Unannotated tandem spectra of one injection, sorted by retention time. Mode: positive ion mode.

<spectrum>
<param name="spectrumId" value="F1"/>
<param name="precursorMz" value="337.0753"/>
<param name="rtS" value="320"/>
<x>337.0734 335.1757 120.0938 139.0049 191.0001 120.0300 111.1152 277.1420 335.1524 315.1023 226.1312 190.9558 207.1009 250.1766 91.0517 171.1370 259.0824 140.9817</x>
<intensity>100 21 17 16 13 12 12 12 12 11 11 11 10 10 10 10 10 10</intensity>
</spectrum>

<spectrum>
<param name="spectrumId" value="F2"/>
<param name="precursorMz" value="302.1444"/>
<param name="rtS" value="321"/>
<x>230.1655 83.0527 181.0804 91.0550 176.0676 161.0947 275.9189 300.0766 89.0580 270.9694 286.1759 81.0692 127.0352 175.0587 166.0233 222.1866 155.0675 261.1034</x>
<intensity>100 91 83 81 81 74 74 74 72 72 72 70 68 68 66 64 62 62</intensity>
</spectrum>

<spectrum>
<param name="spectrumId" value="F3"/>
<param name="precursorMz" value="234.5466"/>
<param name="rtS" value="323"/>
<x>223.0379 224.0350 232.0425 214.0350 114.9514 75.0273 224.9928 206.9840 151.0246 225.0403 130.9860 188.9713 205.0001</x>
<intensity>100 46 16 14 8 8 7 7 6 5 5 5 4</intensity>
</spectrum>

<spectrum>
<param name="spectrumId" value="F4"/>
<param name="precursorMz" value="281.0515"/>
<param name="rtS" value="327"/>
<x>281.0523 248.9898 205.0167 266.9992 265.0201 207.0283 249.9870 223.0296 279.1592 178.9985 97.0996 225.0401 209.0049 266.0178 268.0057 149.0233 191.0107 221.1206</x>
<intensity>100 75 59 40 38 26 25 24 23 22 20 19 18 18 16 16 16 14</intensity>
</spectrum>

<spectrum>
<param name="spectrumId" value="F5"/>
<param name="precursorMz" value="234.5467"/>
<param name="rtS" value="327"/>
<x>223.0400 224.0350 232.0414 114.9513 214.0320 225.0405 222.1055 132.9617 148.9945 186.0383 188.9718 215.0274 219.1997 233.0408 226.0207 223.2088 150.9737 91.0571</x>
<intensity>100 18 15 14 8 8 7 7 7 6 6 6 5 5 5 5 4 4</intensity>
</spectrum>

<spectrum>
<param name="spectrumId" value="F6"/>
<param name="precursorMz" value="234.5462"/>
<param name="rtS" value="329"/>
<x>223.0416 188.9707 224.0326 233.0442 75.0262 224.9949 232.0468 149.0509 75.0430 132.0231 206.0242 107.0845 93.0370 180.0724 224.2116 132.9668 214.0326 216.0441</x>
<intensity>100 55 47 36 35 33 26 22 19 19 18 17 17 16 16 15 15 15</intensity>
</spectrum>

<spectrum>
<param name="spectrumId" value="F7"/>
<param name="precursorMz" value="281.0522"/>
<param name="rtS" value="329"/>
<x>266.9988 191.0007 248.9884 265.0189 109.0986 221.1168 226.0411 245.0921 181.0692 164.9695 149.0197 209.0131 252.0201 267.0683 224.1023 220.9940 165.1276 206.9892</x>
<intensity>100 85 82 63 62 53 53 50 48 47 46 45 44 43 42 38 38 38</intensity>
</spectrum>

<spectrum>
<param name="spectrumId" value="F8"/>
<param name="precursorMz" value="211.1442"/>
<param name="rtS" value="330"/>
<x>211.1462 86.0950 95.0878 112.0824 153.0653 138.0445 98.0523 157.0901 100.9445 99.0729 148.8483 111.0911 149.0405 149.0985 188.9660 84.9610 83.0493 206.9794</x>
<intensity>100 20 19 17 16 15 14 14 14 13 13 12 12 12 12 12 12 12</intensity>
</spectrum>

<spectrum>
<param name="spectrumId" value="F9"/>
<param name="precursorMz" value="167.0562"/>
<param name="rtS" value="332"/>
<x>84.9596 109.0709 120.0822 147.0233 150.0450 151.0815 163.1033 113.0922 125.9848 98.9771 85.0735 109.1021 128.0484 105.0743 141.0858 150.9852 125.0809 149.0623</x>
<intensity>100 15 13 12 12 12 11 11 11 10 10 10 9 9 9 7 7 7</intensity>
</spectrum>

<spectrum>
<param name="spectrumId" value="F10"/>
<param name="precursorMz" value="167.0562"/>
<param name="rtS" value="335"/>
<x>84.9577 120.0822 125.9871 124.0889 150.0610 121.0858 109.0591 123.0821 138.0595 126.0545 111.0427 143.0591 85.0882 93.0690 113.0575 103.0555 141.0887 143.9982</x>
<intensity>100 52 33 20 16 15 14 11 11 11 11 11 10 10 10 8 6 5</intensity>
</spectrum>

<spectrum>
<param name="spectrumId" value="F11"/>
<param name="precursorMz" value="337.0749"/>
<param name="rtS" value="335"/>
<x>337.0737 137.0551 179.0709 281.0539 335.1657 106.0396 153.0212 205.0807 141.0814 163.0826 145.1435 182.9812 183.0588 80.0554 139.0381 149.1305 249.1095 82.9440</x>
<intensity>100 24 16 16 15 12 12 12 12 11 11 11 10 10 10 10 10 10</intensity>
</spectrum>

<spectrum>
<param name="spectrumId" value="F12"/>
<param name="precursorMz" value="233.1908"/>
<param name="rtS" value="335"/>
<x>233.1909 223.0370 224.0390 217.1639 181.1029 85.1003 214.0316 121.0984 192.0745 134.0275 116.9866 217.0690 218.1646 224.9973 120.9899 193.0163 206.9796 123.0817</x>
<intensity>100 69 29 26 15 13 12 12 11 11 10 10 10 10 9 9 9 9</intensity>
</spectrum>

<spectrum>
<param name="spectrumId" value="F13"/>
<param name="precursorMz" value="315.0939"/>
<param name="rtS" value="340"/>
<x>223.0642 225.0431 207.0337 190.9990 299.0633 209.0134 227.0212 283.0309 226.0448 97.1037 281.0508 107.0837 224.0645 192.0146 162.0640 248.9931 121.1061 165.0172</x>
<intensity>100 81 58 30 23 20 14 13 12 11 11 8 7 6 6 6 5 5</intensity>
</spectrum>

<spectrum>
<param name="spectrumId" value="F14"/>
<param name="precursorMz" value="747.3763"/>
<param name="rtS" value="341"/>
<x>747.3774 568.2880 195.0809 518.2846 211.0764 691.3181 139.0206 353.1557 569.2990 517.2891 397.2059 383.1754 355.1747 371.1644 315.1011 475.2282 745.3400 196.0903</x>
<intensity>100 10 8 7 6 5 5 5 4 4 4 4 3 3 3 3 3 3</intensity>
</spectrum>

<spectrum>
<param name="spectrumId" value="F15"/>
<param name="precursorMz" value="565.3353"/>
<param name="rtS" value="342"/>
<x>565.3349 139.0356 227.0907 446.0768 201.0339 563.3617 290.0998 310.3221 383.1480 336.1854 101.0646 155.0303 251.0854 123.0438 120.0828 171.0899 369.1819 137.1019</x>
<intensity>100 7 6 6 5 5 5 5 4 4 4 4 4 4 4 4 4 4</intensity>
</spectrum>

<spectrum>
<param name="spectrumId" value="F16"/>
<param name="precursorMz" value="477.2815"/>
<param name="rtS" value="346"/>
<x>477.2834 123.0395 255.1219 474.3509 157.0194 169.0847 419.3344 326.1624 113.0889 420.3125 177.1262 128.9553 195.0882 232.9676 163.1479 97.0669 249.1822 89.0586</x>
<intensity>100 23 14 10 9 8 8 7 7 7 6 6 6 6 6 6 6 6</intensity>
</spectrum>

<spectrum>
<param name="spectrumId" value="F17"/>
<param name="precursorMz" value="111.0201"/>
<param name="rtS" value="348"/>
<x>87.0044 106.0170 78.9998 96.0089 88.0046 77.9972 97.0106 82.9977 101.0122 88.9526</x>
<intensity>100 34 29 27 22 20 19 11 8 5</intensity>
</spectrum>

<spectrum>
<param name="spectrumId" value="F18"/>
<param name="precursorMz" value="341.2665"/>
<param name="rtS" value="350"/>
<x>341.2670 255.1217 339.0729 321.2776 123.0411 113.0958 137.0567 139.1091 209.0796 149.1324 169.0458 167.0884 223.0289 197.0464 199.0522 221.1253 309.3127 339.1412</x>
<intensity>100 17 16 15 13 12 12 11 10 9 8 8 7 7 7 7 7 7</intensity>
</spectrum>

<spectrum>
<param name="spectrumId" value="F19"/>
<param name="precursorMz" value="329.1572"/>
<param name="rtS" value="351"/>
<x>329.1570 327.2550 137.0578 123.0396 183.0633 255.1197 197.0776 327.1350 291.1580 183.1042 253.1035 95.0894 143.0557 128.0786 138.0450 140.0646 77.0039 171.0597</x>
<intensity>100 38 36 32 27 24 23 19 18 18 18 17 17 16 16 15 15 14</intensity>
</spectrum>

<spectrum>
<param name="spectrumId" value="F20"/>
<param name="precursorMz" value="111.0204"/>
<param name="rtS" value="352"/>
<x>88.0036 87.0028 78.9972 97.0107 89.0021 77.9976 109.0194 106.0125 99.0128 98.0066 88.0457 95.0416 107.9694 96.9948 101.0022 87.0466 79.9971</x>
<intensity>100 98 64 47 46 32 21 19 17 15 14 13 12 11 11 10 9</intensity>
</spectrum>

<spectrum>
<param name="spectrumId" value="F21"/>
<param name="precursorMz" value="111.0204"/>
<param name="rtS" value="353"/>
<x>77.9989 88.0040 96.0093 87.0040 83.9977 78.9977 93.0010 89.0055 97.0089 97.0296 84.9932 98.0089 78.0454</x>
<intensity>100 95 71 62 44 38 29 23 21 19 19 16 9</intensity>
</spectrum>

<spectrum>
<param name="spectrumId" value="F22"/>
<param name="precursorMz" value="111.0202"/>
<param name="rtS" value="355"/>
<x>88.0044 87.0040 77.9981 97.0099 99.1188 98.0141 106.0159 84.9959 96.0103 105.0152</x>
<intensity>100 80 41 40 20 19 18 17 17 17</intensity>
</spectrum>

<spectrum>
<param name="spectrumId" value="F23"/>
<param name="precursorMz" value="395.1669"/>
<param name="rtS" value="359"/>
<x>395.1650 151.0365 393.2943 223.1304 237.1457 206.1399 123.0458 132.9890 75.0463 114.0659 195.1363 338.2424 179.0702 97.0638 136.0613 257.0582 136.0896 265.0992</x>
<intensity>100 9 8 7 7 7 6 6 6 6 6 6 6 6 6 6 5 5</intensity>
</spectrum>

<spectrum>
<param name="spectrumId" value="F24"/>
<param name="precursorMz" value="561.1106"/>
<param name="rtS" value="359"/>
<x>561.1101 123.0838 123.0410 97.0634 127.0792 139.1143 347.1685 207.0396 559.1275 179.0047 135.1182 281.1072 277.1383 320.1959 241.1137 301.0187 373.9836 139.0826</x>
<intensity>100 8 8 6 6 6 5 5 5 5 5 5 4 4 4 4 4 4</intensity>
</spectrum>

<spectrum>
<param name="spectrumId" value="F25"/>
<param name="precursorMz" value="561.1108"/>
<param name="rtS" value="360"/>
<x>561.1117 123.0815 291.1096 223.0945 139.0719 299.0768 329.1549 101.0620 287.1462 434.0669 537.0582 97.0691 226.0651 166.0501 279.1643 428.2100 286.9983 394.9868</x>
<intensity>100 18 9 8 8 7 7 7 7 7 7 7 7 6 6 6 6 6</intensity>
</spectrum>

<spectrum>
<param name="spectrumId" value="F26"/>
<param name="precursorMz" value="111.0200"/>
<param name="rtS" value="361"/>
<x>88.0040 97.0095 106.0130 96.0091 87.0039 99.0141 78.9993 89.0045 83.9952 100.0112 107.0155 98.9962 86.9471 98.0065 77.9949</x>
<intensity>100 78 78 74 61 44 42 26 22 20 19 17 16 12 8</intensity>
</spectrum>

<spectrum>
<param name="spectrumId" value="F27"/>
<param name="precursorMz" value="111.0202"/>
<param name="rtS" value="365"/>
<x>88.0038 97.0097 89.0027 87.0051 107.0140 99.0145 78.9991 94.0450 98.0079 79.9959 93.0688 84.9919 78.0016 97.9322 96.0109 99.9324 99.9476 84.9462</x>
<intensity>100 57 45 28 28 25 19 15 14 13 13 12 11 11 11 9 7 7</intensity>
</spectrum>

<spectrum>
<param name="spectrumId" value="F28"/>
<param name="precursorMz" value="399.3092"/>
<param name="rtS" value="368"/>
<x>399.3085 197.0809 123.0402 397.2618 155.0805 209.0768 239.1000 397.1733 193.0861 124.0411 179.0689 189.0422 163.0659 177.0352 125.0258 121.1040 191.0681 227.0569</x>
<intensity>100 20 12 12 8 8 8 7 7 6 6 6 5 5 5 5 5 4</intensity>
</spectrum>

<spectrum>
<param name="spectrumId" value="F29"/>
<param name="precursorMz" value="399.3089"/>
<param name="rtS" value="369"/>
<x>399.3075 123.0404 397.1762 253.1033 193.0866 203.0361 188.9702 242.0984 203.1808 393.2087 281.0895 169.0849 107.0863 125.0616 175.0158 215.1418 81.0696 151.0695</x>
<intensity>100 12 11 11 9 8 8 8 8 7 7 7 7 6 6 6 6 6</intensity>
</spectrum>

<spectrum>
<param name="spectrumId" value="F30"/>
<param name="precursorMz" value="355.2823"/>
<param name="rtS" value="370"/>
<x>355.2820 250.9899 353.1858 109.1032 123.0429 273.0602 313.2920 331.3029 196.0750 241.0189 99.0625 301.8122 210.1286 123.1144 181.1302 233.1054 235.1305 263.1240</x>
<intensity>100 27 24 22 17 17 17 17 17 17 15 15 14 14 13 13 13 13</intensity>
</spectrum>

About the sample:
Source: Eggerthella lenta
Instrument: maXis
Preparation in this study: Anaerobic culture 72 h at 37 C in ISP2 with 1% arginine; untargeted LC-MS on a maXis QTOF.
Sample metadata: medium: ISP2 with 1% arginine; time: 72 h; setting: anaerobic, 37 C; strain: RC46F; method: maXis
Project: UCSF E lenta cultures of 30 isolates
Keywords: culture
